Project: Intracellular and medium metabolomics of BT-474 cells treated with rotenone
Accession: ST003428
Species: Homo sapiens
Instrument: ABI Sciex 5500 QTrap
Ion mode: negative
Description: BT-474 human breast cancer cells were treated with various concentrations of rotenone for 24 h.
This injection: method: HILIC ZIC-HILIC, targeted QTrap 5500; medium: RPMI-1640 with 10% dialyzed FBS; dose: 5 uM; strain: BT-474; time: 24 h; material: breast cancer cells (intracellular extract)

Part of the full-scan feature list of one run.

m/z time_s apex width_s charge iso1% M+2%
269.249 45 2.8e3 5 - - -
227.202 63 3.1e3 23 - - -
255.230 83 7.5e5 20 - - -
269.249 90 2.9e4 21 - - -
253.217 93 1.4e5 21 - - -
227.202 95 4.8e4 17 - - -
78.960 96 6.9e3 6 - - -
78.960 96 5.0e3 8 - - -
195.045 97 1.7e5 5 - - -
78.960 97 5.4e3 8 - - -
93.035 99 2.5e5 5 - - -
88.052 103 5.3e4 14 - - -
93.035 165 1.5e6 4 - - -
195.045 165 9.3e5 4 - - -
88.052 167 1.8e6 4 - - -
59.014 167 9.0e5 121 - - -
73.030 167 5.2e5 4 - - -
78.960 167 1.7e4 7 - - -
78.960 167 1.5e4 7 - - -
78.960 168 1.3e4 6 - - -
71.014 183 1.2e6 22 - - -
87.009 183 8.0e5 21 - - -
78.960 200 1.7e3 5 - - -
78.960 219 7.0e2 4 - - -
78.960 220 6.2e2 4 - - -
44.998 225 8.1e5 120 - - -
147.045 231 1.7e6 18 - - -
78.960 231 4.6e2 7 - - -
78.960 242 3.7e2 10 - - -
78.960 247 3.9e2 12 - - -
87.009 249 1.3e3 10 - - -
78.960 255 7.4e2 9 - - -
78.960 256 6.1e2 4 - - -
78.960 261 3.8e3 3 - - -
408.011 261 5.5e2 3 - - -
78.960 265 4.6e2 4 - - -
78.960 270 1.5e4 5 - - -
408.011 272 1.0e3 5 - - -
408.011 278 7.9e3 4 - - -
408.011 281 1.1e4 6 - - -
